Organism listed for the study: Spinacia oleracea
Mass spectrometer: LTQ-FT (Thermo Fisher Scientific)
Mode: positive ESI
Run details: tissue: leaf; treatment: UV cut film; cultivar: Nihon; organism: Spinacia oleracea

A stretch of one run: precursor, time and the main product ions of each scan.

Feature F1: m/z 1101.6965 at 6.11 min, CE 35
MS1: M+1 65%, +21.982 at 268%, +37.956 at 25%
Product m/z;RelativeIntensity
339.2202;0.07
485.3289;0.15
486.2115;0.07
504.2026;0.04
607.2712;0.14
647.2765;0.27
665.3102;1.00
891.4089;0.05
892.2844;0.06
1043.3911;0.17
1083.4489;0.21

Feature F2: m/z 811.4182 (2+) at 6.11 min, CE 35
Product m/z;RelativeIntensity
308.0822;0.05
666.1781;0.25
666.9519;0.05
680.1683;0.69
680.9745;0.14
722.6039;0.13
723.4079;0.05
728.0074;0.07
736.6888;1.00
737.4507;0.23
788.1607;0.09
788.8239;0.08
793.1442;0.06
794.0063;0.09
995.4138;0.07
1065.3088;0.05
1066.4194;0.07
1164.4058;0.13
1165.3972;0.19
1166.4709;0.08
1221.4957;0.06
1222.5278;0.12
1223.5104;0.05

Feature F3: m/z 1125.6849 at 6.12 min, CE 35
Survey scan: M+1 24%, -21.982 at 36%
Product m/z;RelativeIntensity
865.3593;0.04
996.5120;0.09
1039.4758;0.05
1066.7261;0.20
1067.6095;1.00
1068.5247;0.08
1107.5596;0.27

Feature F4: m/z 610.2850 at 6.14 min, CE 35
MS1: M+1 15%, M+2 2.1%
Product m/z;RelativeIntensity
195.1198;0.15
236.1758;0.08
365.2263;0.13
366.2598;0.04
368.2039;0.11
397.2443;0.81
398.2403;0.18
436.0883;0.13
448.1721;1.00
449.1895;0.24
577.2854;0.18
578.3624;0.07

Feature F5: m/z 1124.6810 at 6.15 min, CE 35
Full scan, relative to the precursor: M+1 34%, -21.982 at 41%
Product m/z;RelativeIntensity
994.5723;0.07
995.5857;0.08
1037.7162;0.04
1038.5991;0.06
1065.5541;0.72
1066.5583;1.00
1067.5750;0.06
1105.5255;0.18
1106.5642;0.26

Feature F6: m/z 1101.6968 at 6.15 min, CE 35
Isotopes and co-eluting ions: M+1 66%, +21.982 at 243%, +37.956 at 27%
Product m/z;RelativeIntensity
339.1074;0.07
391.2609;0.06
485.2284;0.14
486.1723;0.08
504.1216;0.06
607.2150;0.08
632.2420;0.05
647.3149;0.28
665.2389;1.00
891.4561;0.05
892.2965;0.06
1043.4664;0.18
1083.5862;0.23

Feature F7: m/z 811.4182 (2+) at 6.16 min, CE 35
Product m/z;RelativeIntensity
666.0746;0.25
679.7073;0.29
680.4447;0.41
722.5896;0.14
723.4198;0.05
727.6490;0.06
736.5026;1.00
737.3926;0.22
787.8138;0.09
788.6332;0.12
793.0953;0.07
994.4169;0.05
1065.3713;0.10
1066.4270;0.07
1164.4952;0.19
1165.5172;0.14
1221.4830;0.09
1222.5038;0.08

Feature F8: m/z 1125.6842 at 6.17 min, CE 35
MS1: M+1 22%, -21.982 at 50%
Product m/z;RelativeIntensity
995.6195;0.06
996.6024;0.09
1038.6676;0.05
1039.6316;0.06
1065.6777;0.05
1066.5608;0.56
1067.5514;1.00
1068.5922;0.05
1106.5840;0.13
1107.5392;0.29

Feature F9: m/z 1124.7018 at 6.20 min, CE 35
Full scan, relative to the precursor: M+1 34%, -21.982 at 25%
Product m/z;RelativeIntensity
450.0594;0.18
592.2045;0.11
723.4397;0.22
881.4027;0.31
899.5365;0.16
1038.5461;0.17
1065.4524;0.07
1066.5071;1.00
1067.2948;0.09
1080.4871;0.30
1081.4600;0.08
1106.6460;0.18
1107.6864;0.18

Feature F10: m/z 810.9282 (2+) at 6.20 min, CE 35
Product m/z;RelativeIntensity
308.2028;0.06
538.2173;0.05
657.5236;0.04
666.0681;0.37
666.8875;0.04
671.2711;0.07
679.7265;0.61
680.4473;0.63
722.5962;0.31
727.5361;0.11
728.3757;0.06
736.3050;1.00
736.9284;0.87
788.0095;0.25
788.8928;0.04
793.1411;0.13
994.3994;0.10
995.4156;0.04
1065.3130;0.19
1066.5039;0.07
1164.4146;0.37
1165.4575;0.23
1166.5076;0.05
1221.4708;0.18
1222.5203;0.11

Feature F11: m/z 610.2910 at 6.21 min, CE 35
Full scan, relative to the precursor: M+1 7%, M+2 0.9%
Product m/z;RelativeIntensity
174.1127;0.05
195.1410;0.16
236.1593;0.10
365.2053;0.15
366.3084;0.05
368.2144;0.11
397.2062;0.97
398.2500;0.29
436.1445;0.13
448.1362;1.00
449.1877;0.25
577.2184;0.24
578.2689;0.10

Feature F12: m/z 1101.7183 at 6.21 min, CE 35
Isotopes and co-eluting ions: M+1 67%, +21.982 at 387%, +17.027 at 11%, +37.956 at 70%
Product m/z;RelativeIntensity
339.3401;0.04
485.2528;0.16
486.2347;0.08
607.0681;0.04
632.3821;0.06
647.2726;0.10
665.2584;1.00
833.4868;0.05
1043.1959;0.16
1083.4794;0.22

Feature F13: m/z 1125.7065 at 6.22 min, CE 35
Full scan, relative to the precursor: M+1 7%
Product m/z;RelativeIntensity
978.1375;0.57
1067.5327;1.00
1107.6323;0.94

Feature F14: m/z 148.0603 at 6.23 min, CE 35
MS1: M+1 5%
Product m/z;RelativeIntensity
102.1724;0.22
130.0693;1.00

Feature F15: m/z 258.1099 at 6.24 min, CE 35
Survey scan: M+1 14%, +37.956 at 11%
Product m/z;RelativeIntensity
105.0222;0.12
125.0422;0.14
155.9357;0.12
168.0850;0.20
181.1897;0.35
184.1175;1.00
187.9114;0.07
196.8312;0.18
198.0625;0.04
198.7970;0.38
200.1212;0.05
210.1974;0.09
212.1803;0.97
217.1548;0.05
220.9290;0.07
223.2808;0.04
239.2232;0.17
240.1435;0.91
241.2625;0.16

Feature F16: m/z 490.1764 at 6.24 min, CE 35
Product m/z;RelativeIntensity
148.1018;1.00

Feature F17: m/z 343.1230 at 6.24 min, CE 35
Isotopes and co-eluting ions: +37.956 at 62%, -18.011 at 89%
Product m/z;RelativeIntensity
315.0801;0.07
324.9798;1.00

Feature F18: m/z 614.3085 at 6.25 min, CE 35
Product m/z;RelativeIntensity
466.1432;0.86
488.5518;0.56
505.9579;0.32
509.2056;1.00

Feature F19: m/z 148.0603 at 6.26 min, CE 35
Product m/z;RelativeIntensity
102.2020;0.19
130.0701;1.00

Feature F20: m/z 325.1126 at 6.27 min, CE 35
Product m/z;RelativeIntensity
127.1253;0.05
145.0363;0.11
162.9220;0.20
253.1710;0.05
268.1451;1.00
269.2068;0.27
270.9719;0.16
288.2139;0.07
288.9515;0.22
307.2486;0.05

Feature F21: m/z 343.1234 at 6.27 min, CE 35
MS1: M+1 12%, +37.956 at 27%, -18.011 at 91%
Product m/z;RelativeIntensity
162.9842;0.08
181.1782;0.18
310.8419;0.06
315.2169;0.06
324.3658;0.22
325.1017;1.00
326.1290;0.19
328.1823;0.09

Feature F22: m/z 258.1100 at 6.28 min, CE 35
Product m/z;RelativeIntensity
105.0826;0.13
124.9233;0.04
131.0975;0.13
155.1396;0.05
168.0330;0.04
174.1992;0.20
178.1658;0.04
181.1618;0.11
184.0509;0.48
193.9725;0.13
197.1742;0.07
199.1529;0.33
210.9320;0.12
212.2209;0.38
215.7938;0.05
229.1292;0.10
240.0844;1.00

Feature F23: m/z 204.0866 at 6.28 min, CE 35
Product m/z;RelativeIntensity
96.0352;0.14
127.1365;0.06
138.1528;0.21
144.1183;0.14
150.0778;0.08
156.1848;0.41
162.1433;0.16
168.0986;1.00
186.0787;0.70

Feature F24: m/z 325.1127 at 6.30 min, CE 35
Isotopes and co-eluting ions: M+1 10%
Product m/z;RelativeIntensity
127.1682;0.13
145.0686;0.15
163.1496;0.18
223.0977;0.08
247.0910;0.05
253.2201;0.11
258.7998;0.18
268.1879;0.21
269.1339;0.12
270.9214;0.40
288.2192;0.23
289.0038;1.00
307.0102;0.10

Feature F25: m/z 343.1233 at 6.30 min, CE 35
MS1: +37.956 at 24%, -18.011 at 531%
Product m/z;RelativeIntensity
108.9801;0.10
144.9456;0.04
162.8855;0.07
181.2039;0.11
253.2861;0.05
289.0607;0.22
296.8564;0.06
315.1972;0.11
324.3448;0.20
325.0173;1.00
326.0677;0.63
329.2284;0.07

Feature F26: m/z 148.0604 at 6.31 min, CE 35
Product m/z;RelativeIntensity
102.1360;0.21
130.1255;1.00

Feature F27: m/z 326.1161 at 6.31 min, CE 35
Product m/z;RelativeIntensity
127.0886;0.12
145.1339;0.08
146.1267;0.06
162.9430;0.12
164.0984;0.10
194.0518;0.05
212.2072;0.05
247.9009;0.05
253.9225;0.20
259.3182;0.09
260.0395;0.08
268.2675;0.29
269.2635;1.00
270.1863;0.10
272.0991;0.32
282.0754;0.47
289.2905;0.29
290.0068;0.90
308.0234;0.13

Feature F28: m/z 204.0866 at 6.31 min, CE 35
Product m/z;RelativeIntensity
96.0942;0.17
126.1337;0.46
138.1748;0.26
144.0556;0.07
150.0887;0.06
156.1257;0.28
162.0508;0.05
168.1431;1.00
186.0921;0.54

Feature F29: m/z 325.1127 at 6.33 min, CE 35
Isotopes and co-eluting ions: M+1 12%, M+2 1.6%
Product m/z;RelativeIntensity
144.9862;0.12
162.9583;0.16
223.0457;0.05
247.0185;0.05
253.0192;0.12
258.9154;0.15
268.1556;0.11
269.1751;0.04
271.0228;0.33
288.1330;0.16
288.9146;1.00
306.9852;0.09

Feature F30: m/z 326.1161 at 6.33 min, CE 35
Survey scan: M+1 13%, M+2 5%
Product m/z;RelativeIntensity
258.7441;0.04
268.2037;0.32
269.2230;1.00
270.1314;0.11
272.1779;0.05
282.1018;0.20
288.7359;0.06
289.8587;0.17
308.1597;0.06

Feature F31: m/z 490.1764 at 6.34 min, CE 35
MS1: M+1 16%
Product m/z;RelativeIntensity
148.0529;1.00

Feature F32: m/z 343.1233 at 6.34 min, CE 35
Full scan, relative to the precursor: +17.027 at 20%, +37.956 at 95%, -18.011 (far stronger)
Product m/z;RelativeIntensity
163.1070;0.08
181.0730;0.05
217.9157;0.04
259.9805;0.07
289.1857;0.42
290.0330;0.23
302.2280;0.04
306.6899;0.04
313.0825;0.06
315.0504;0.18
324.2807;0.28
324.9807;1.00
326.0657;0.88
327.1588;0.09
328.0489;0.05

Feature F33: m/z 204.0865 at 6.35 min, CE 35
Product m/z;RelativeIntensity
126.1254;0.42
138.1463;0.23
144.1817;0.04
150.0955;0.06
156.1329;0.24
168.0954;1.00
186.0377;0.52

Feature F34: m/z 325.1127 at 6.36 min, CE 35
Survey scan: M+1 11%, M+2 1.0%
Product m/z;RelativeIntensity
127.1409;0.11
145.1050;0.11
163.0750;0.15
223.2190;0.05
247.0790;0.04
253.0182;0.15
258.7862;0.13
270.9324;0.28
288.8227;1.00
307.0551;0.08

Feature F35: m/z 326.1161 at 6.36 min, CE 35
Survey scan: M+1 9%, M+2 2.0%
Product m/z;RelativeIntensity
163.0947;0.06
236.0546;0.04
268.2527;0.39
269.1978;1.00
270.2386;0.09
272.0428;0.11
282.0443;0.26
288.9547;0.11
289.9319;0.27

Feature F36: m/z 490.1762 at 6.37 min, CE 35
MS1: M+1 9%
Product m/z;RelativeIntensity
148.1729;1.00

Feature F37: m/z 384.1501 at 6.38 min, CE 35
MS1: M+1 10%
Product m/z;RelativeIntensity
288.8637;0.11
324.9698;1.00

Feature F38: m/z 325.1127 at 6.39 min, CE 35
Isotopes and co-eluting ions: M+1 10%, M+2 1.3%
Product m/z;RelativeIntensity
145.0524;0.12
163.0033;0.18
223.0732;0.07
247.0924;0.06
253.0122;0.17
258.2177;0.04
259.0091;0.15
268.1526;0.06
269.2640;0.04
270.9960;0.38
288.2126;0.22
288.9205;1.00
307.0674;0.10

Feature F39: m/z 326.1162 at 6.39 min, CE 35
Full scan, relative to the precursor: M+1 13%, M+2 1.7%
Product m/z;RelativeIntensity
253.9810;0.04
268.2196;0.27
269.2448;1.00
270.3395;0.11
272.1264;0.06
282.1570;0.17
288.9248;0.08
289.8409;0.20

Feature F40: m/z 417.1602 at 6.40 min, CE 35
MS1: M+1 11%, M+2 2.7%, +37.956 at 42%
Product m/z;RelativeIntensity
163.0484;0.23
255.0318;1.00
324.7543;0.18

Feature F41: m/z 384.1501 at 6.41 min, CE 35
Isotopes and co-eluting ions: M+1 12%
Product m/z;RelativeIntensity
271.0476;0.05
288.2774;0.04
288.9591;0.07
324.9119;1.00

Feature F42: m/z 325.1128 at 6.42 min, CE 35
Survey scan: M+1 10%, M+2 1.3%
Product m/z;RelativeIntensity
127.0981;0.11
145.0887;0.14
163.0168;0.18
223.1599;0.06
247.1172;0.05
253.1165;0.14
258.0832;0.05
258.9555;0.15
268.2065;0.05
271.0500;0.34
288.2192;0.26
288.9047;1.00
306.8929;0.09

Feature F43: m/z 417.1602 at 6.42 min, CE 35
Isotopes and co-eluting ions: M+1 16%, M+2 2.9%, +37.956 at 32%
Product m/z;RelativeIntensity
163.0016;0.31
254.9061;1.00

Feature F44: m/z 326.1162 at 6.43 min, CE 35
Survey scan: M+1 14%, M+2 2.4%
Product m/z;RelativeIntensity
268.1970;0.22
269.1608;1.00
282.0214;0.08
289.0406;0.13
289.9106;0.09

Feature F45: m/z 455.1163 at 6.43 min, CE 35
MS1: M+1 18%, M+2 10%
Product m/z;RelativeIntensity
293.1505;1.00
324.8149;0.21
413.1803;0.26

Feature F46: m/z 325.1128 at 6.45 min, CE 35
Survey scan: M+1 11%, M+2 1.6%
Product m/z;RelativeIntensity
145.0087;0.15
162.9039;0.21
222.9953;0.07
247.1336;0.05
253.0522;0.16
258.8656;0.20
268.2060;0.12
270.9832;0.41
288.0991;0.21
288.9691;1.00
307.0221;0.09

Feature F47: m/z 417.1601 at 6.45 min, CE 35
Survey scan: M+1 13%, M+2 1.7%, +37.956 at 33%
Product m/z;RelativeIntensity
163.0561;0.31
254.9238;1.00
324.3354;0.06
324.9855;0.08

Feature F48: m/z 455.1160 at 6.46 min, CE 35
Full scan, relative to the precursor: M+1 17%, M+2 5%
Product m/z;RelativeIntensity
200.9069;0.19
293.1353;1.00
338.8391;0.12
375.1230;0.19
436.7346;0.44

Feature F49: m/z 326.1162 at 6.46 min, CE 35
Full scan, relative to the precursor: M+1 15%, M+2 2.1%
Product m/z;RelativeIntensity
128.1164;0.06
145.0395;0.10
162.9968;0.13
164.0432;0.12
224.1889;0.06
230.1663;0.04
235.9849;0.26
254.2770;0.11
260.1768;0.08
268.1737;0.20
269.1372;1.00
270.1111;0.16
272.0135;0.40
282.0881;0.18
289.3332;0.26
290.0160;0.92
308.2751;0.10

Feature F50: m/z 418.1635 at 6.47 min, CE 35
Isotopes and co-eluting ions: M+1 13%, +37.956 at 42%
Product m/z;RelativeIntensity
145.9870;0.16
164.0950;0.18
172.1752;0.19
181.0482;0.07
247.0645;0.44
255.2087;0.53
256.1236;1.00
303.2264;0.63
304.2567;0.12
325.3996;0.16
376.2522;0.26
390.1375;0.22
399.3236;0.29
400.2088;0.08
400.9606;0.14

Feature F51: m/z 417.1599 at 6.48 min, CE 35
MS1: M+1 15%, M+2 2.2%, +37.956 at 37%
Product m/z;RelativeIntensity
145.0992;0.06
163.0313;0.35
255.0877;1.00
324.2403;0.04
324.9389;0.12
327.1782;0.04
